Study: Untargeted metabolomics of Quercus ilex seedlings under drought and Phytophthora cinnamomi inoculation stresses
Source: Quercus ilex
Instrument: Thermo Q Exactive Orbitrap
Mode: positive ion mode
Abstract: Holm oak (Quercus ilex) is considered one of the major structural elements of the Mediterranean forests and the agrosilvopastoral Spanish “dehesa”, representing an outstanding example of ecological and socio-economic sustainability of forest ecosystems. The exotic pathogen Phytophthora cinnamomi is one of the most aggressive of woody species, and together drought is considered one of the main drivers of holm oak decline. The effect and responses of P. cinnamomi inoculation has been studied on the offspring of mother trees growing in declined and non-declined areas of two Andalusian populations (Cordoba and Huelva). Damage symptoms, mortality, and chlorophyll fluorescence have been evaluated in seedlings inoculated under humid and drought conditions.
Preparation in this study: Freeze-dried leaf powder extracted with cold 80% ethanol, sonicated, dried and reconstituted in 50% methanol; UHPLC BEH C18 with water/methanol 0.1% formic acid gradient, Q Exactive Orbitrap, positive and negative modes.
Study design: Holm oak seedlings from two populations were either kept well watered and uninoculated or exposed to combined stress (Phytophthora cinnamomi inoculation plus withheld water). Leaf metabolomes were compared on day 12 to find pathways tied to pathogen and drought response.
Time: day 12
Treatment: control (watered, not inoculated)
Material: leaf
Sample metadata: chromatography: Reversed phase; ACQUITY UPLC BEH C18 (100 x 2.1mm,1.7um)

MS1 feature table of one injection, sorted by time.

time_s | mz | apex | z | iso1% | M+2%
74 | 129.054 | 8.9e6 | - | - | -
74 | 221.092 | 1.7e6 | 1 | 13 | -
75 | 102.970 | 2.0e6 | - | - | -
76 | 129.054 | 8.8e6 | - | - | -
76 | 131.070 | 1.7e6 | - | - | -
76 | 102.970 | 2.0e6 | - | - | -
78 | 129.054 | 8.7e6 | - | - | -
78 | 289.089 | 1.6e6 | 1 | 11 | -
81 | 102.970 | 2.1e6 | - | - | -
81 | 227.091 | 2.2e6 | 1 | 12 | -
81 | 333.115 | 1.3e6 | 1 | 12 | -
82 | 102.970 | 2.0e6 | - | - | -
85 | 173.078 | 2.9e6 | - | - | -
86 | 102.970 | 2.1e6 | - | - | -
86 | 129.054 | 7.8e6 | - | - | -
86 | 163.086 | 1.3e6 | 1 | 9 | -
88 | 129.054 | 7.5e6 | - | - | -
92 | 286.092 | 3.3e6 | 1 | 13 | -
93 | 100.112 | 1.4e6 | - | - | -
96 | 102.970 | 2.3e6 | - | - | -
96 | 345.081 | 9.2e6 | 1 | 15 | 3
96 | 153.018 | 2.5e6 | - | - | -
96 | 367.063 | 1.4e6 | 1 | 15 | -
98 | 383.144 | 3.0e6 | 1 | 17 | -
99 | 156.065 | 4.7e6 | 1 | 8 | -
99 | 167.971 | 1.8e6 | - | - | -
100 | 229.031 | 1.5e6 | 1 | 10 | -
103 | 149.002 | 1.6e6 | - | - | -
105 | 141.052 | 1.8e6 | - | - | -
106 | 244.202 | 1.5e6 | - | - | -
107 | 143.959 | 1.4e6 | - | - | -
107 | 116.986 | 2.7e6 | - | - | -
108 | 102.970 | 2.3e6 | - | - | -
109 | 179.070 | 2.3e6 | - | - | -
110 | 399.125 | 3.0e6 | - | - | -
110 | 394.170 | 1.8e6 | 1 | 19 | -
110 | 167.070 | 1.4e6 | 1 | 12 | -
110 | 137.059 | 1.7e6 | - | - | -
111 | 171.065 | 1.9e6 | 1 | 9 | -
112 | 139.039 | 5.7e6 | - | - | -
112 | 167.089 | 3.5e6 | 1 | 4 | -
112 | 169.049 | 1.6e6 | - | - | -
112 | 326.180 | 1.3e6 | 1 | 16 | -
113 | 120.081 | 1.2e7 | 1 | 9 | -
113 | 305.065 | 5.7e6 | 1 | 15 | -
114 | 129.054 | 6.4e6 | - | - | -
115 | 595.144 | 1.0e7 | 1 | 33 | 8
116 | 129.054 | 6.1e6 | - | - | -
116 | 111.023 | 1.5e6 | - | - | -
117 | 102.970 | 2.1e6 | - | - | -
119 | 319.099 | 3.6e6 | 1 | 11 | -
119 | 314.144 | 2.3e6 | 1 | 13 | -
120 | 129.054 | 5.9e6 | - | - | -
122 | 155.034 | 1.3e6 | - | - | -
123 | 129.054 | 6.0e6 | - | - | -
123 | 303.105 | 3.7e6 | 1 | 11 | -
123 | 139.075 | 1.7e6 | 1 | 8 | -
125 | 333.115 | 1.4e6 | 1 | 11 | -
125 | 116.986 | 2.6e6 | - | - | -
126 | 159.013 | 2.3e6 | - | - | -
127 | 229.927 | 1.8e6 | - | - | -
128 | 172.977 | 6.2e6 | - | - | -
129 | 149.961 | 6.3e6 | - | - | -
129 | 129.054 | 5.6e6 | - | - | -
129 | 177.956 | 1.5e6 | - | - | -
130 | 102.970 | 2.3e6 | - | - | -
130 | 145.086 | 2.6e6 | 1 | 8 | -
130 | 161.981 | 1.3e6 | - | - | -
130 | 167.067 | 1.8e6 | 1 | 8 | -
132 | 161.969 | 1.5e6 | - | - | -
132 | 197.081 | 3.5e6 | 1 | 10 | -
133 | 209.081 | 2.7e6 | 1 | 12 | -
133 | 171.028 | 2.3e6 | - | - | -
133 | 429.136 | 2.1e6 | - | - | -
133 | 227.091 | 1.5e6 | 1 | 13 | -
133 | 327.070 | 2.7e6 | 1 | 15 | -
133 | 129.054 | 5.7e6 | - | - | -
135 | 181.987 | 3.4e6 | 1 | 4 | -
135 | 184.985 | 1.6e6 | - | - | -
135 | 116.986 | 2.8e6 | - | - | -
135 | 113.963 | 1.5e6 | - | - | -
137 | 116.986 | 3.0e6 | - | - | -
140 | 129.054 | 5.5e6 | - | - | -
142 | 289.091 | 1.4e6 | 1 | 15 | -
142 | 102.970 | 2.2e6 | - | - | -
144 | 129.054 | 5.4e6 | - | - | -
148 | 200.092 | 1.1e7 | 1 | 9 | -
150 | 129.054 | 5.2e6 | - | - | -
151 | 180.063 | 8.7e6 | 1 | 8 | -
151 | 203.139 | 2.6e6 | - | - | -
151 | 112.075 | 2.2e6 | - | - | -
151 | 116.070 | 1.3e6 | - | - | -
151 | 129.054 | 5.1e6 | - | - | -
152 | 185.042 | 4.1e6 | 1 | 7 | -
153 | 129.054 | 5.0e6 | - | - | -
154 | 113.059 | 1.6e6 | - | - | -
155 | 327.071 | 2.3e6 | - | - | -
155 | 171.065 | 1.7e6 | 1 | 9 | -
155 | 153.018 | 1.7e6 | 1 | 8 | -
156 | 177.992 | 1.5e6 | - | - | -
158 | 342.115 | 2.9e6 | 1 | 16 | -
158 | 303.086 | 6.4e6 | 1 | 17 | -
158 | 347.131 | 1.7e6 | 1 | 12 | -
160 | 157.083 | 2.2e6 | - | - | -
161 | 281.106 | 1.9e6 | 1 | 14 | -
161 | 220.118 | 8.5e6 | 1 | 10 | -
163 | 315.071 | 2.3e6 | 1 | 14 | -
163 | 817.108 | 2.1e6 | 1 | 37 | 11
165 | 471.019 | 1.6e6 | 1 | 25 | -
166 | 104.963 | 2.5e6 | - | - | -
166 | 453.138 | 2.4e6 | 1 | 23 | -
166 | 301.091 | 1.6e6 | 1 | 15 | -
167 | 134.996 | 2.3e6 | - | - | -
167 | 177.066 | 1.5e6 | 1 | 10 | -
167 | 437.107 | 5.3e6 | 1 | 20 | 3
168 | 473.126 | 1.7e6 | 1 | 20 | -
168 | 303.105 | 2.6e6 | 1 | 12 | -
170 | 482.129 | 5.7e6 | 1 | 22 | -
170 | 313.055 | 4.8e6 | 1 | 14 | -
170 | 487.084 | 3.5e6 | 1 | 22 | 5
170 | 465.102 | 1.8e6 | 1 | 24 | -
170 | 447.091 | 1.4e6 | 1 | 24 | -
170 | 753.165 | 1.3e6 | 1 | 41 | 10
171 | 421.076 | 1.4e6 | 1 | 24 | -
171 | 217.104 | 2.4e6 | 1 | 8 | -
171 | 134.996 | 2.3e6 | - | - | -
171 | 195.123 | 1.3e6 | - | - | -
172 | 169.049 | 3.2e6 | 1 | 9 | -
172 | 635.087 | 1.9e6 | 1 | 34 | 10
173 | 145.086 | 2.8e6 | 1 | 9 | -
173 | 167.067 | 1.7e6 | 1 | 8 | -
174 | 134.996 | 2.4e6 | - | - | -
175 | 213.075 | 2.2e6 | 1 | 10 | -
175 | 235.057 | 1.3e6 | - | - | -
176 | 163.039 | 2.3e6 | 1 | 11 | -
177 | 355.102 | 1.7e6 | 1 | 18 | -
178 | 298.149 | 4.8e6 | 1 | 12 | -
178 | 303.105 | 1.0e7 | - | - | -
178 | 134.996 | 2.4e6 | - | - | -
179 | 326.180 | 3.4e6 | - | - | -
179 | 368.097 | 7.6e6 | 1 | 17 | 3
179 | 157.083 | 5.9e6 | 1 | 7 | -
180 | 134.996 | 2.7e6 | - | - | -
180 | 595.144 | 2.2e6 | 1 | 38 | 8
181 | 404.154 | 2.6e6 | 1 | 19 | -
181 | 332.133 | 2.4e6 | 1 | 15 | -
181 | 409.146 | 1.6e6 | 1 | 18 | -
181 | 440.133 | 1.4e6 | 1 | 25 | -
181 | 134.996 | 2.7e6 | - | - | -
182 | 129.054 | 4.7e6 | - | - | -
182 | 102.128 | 2.6e6 | 1 | 7 | -
182 | 384.114 | 2.2e6 | 1 | 13 | -
183 | 421.112 | 1.7e6 | 1 | 22 | -
183 | 577.133 | 2.0e6 | 1 | 55 | -
183 | 427.102 | 1.9e6 | 1 | 25 | -
183 | 591.149 | 1.4e6 | 1 | 33 | -
183 | 151.039 | 1.6e6 | - | - | -
184 | 601.131 | 3.7e6 | 1 | 34 | 8
185 | 347.131 | 1.6e6 | 1 | 15 | -
186 | 209.089 | 1.3e6 | - | - | -
186 | 229.107 | 1.8e6 | 1 | 10 | -
186 | 102.970 | 1.7e6 | - | - | -
187 | 452.118 | 2.6e6 | 1 | 24 | -
187 | 457.073 | 1.9e6 | 1 | 25 | -
187 | 283.044 | 1.7e6 | 1 | 14 | -
187 | 134.996 | 2.9e6 | - | - | -
187 | 867.212 | 2.8e6 | 1 | 57 | 16
187 | 465.102 | 2.3e6 | - | - | -
188 | 272.196 | 4.0e6 | 1 | 13 | -
188 | 146.060 | 2.1e6 | - | - | -
188 | 367.149 | 1.9e6 | 1 | 19 | -
188 | 159.091 | 1.8e6 | - | - | -
188 | 118.065 | 1.3e6 | - | - | -
188 | 144.081 | 1.3e6 | - | - | -
188 | 102.970 | 1.7e6 | - | - | -
189 | 196.003 | 4.0e6 | - | - | -
189 | 231.170 | 2.7e6 | 1 | 12 | -
190 | 334.128 | 2.3e6 | 1 | 20 | -
190 | 303.086 | 2.0e6 | 1 | 20 | -
190 | 134.996 | 2.8e6 | - | - | -
190 | 474.172 | 2.7e6 | 1 | 19 | -
191 | 245.149 | 1.4e6 | 1 | 14 | -
191 | 443.115 | 2.9e6 | 1 | 19 | -
191 | 421.167 | 2.6e6 | 1 | 17 | -
191 | 226.191 | 1.5e6 | - | - | -
193 | 102.091 | 6.7e6 | 1 | 6 | -
193 | 192.065 | 3.0e6 | - | - | -
194 | 156.102 | 1.9e6 | 1 | 9 | -
195 | 601.131 | 5.4e6 | 1 | 33 | 8
195 | 577.133 | 1.9e6 | - | - | -
196 | 153.127 | 5.7e6 | 1 | 11 | -
196 | 135.117 | 3.4e6 | 1 | 9 | -
196 | 211.130 | 1.3e6 | 1 | 11 | -
198 | 247.060 | 1.7e6 | 1 | 15 | -
198 | 157.083 | 3.2e6 | 1 | 6 | -
198 | 134.996 | 2.9e6 | - | - | -
198 | 135.101 | 1.3e6 | - | - | -
199 | 102.970 | 1.6e6 | - | - | -
199 | 185.078 | 1.6e6 | 1 | 8 | -
199 | 169.122 | 1.5e6 | 1 | 11 | -
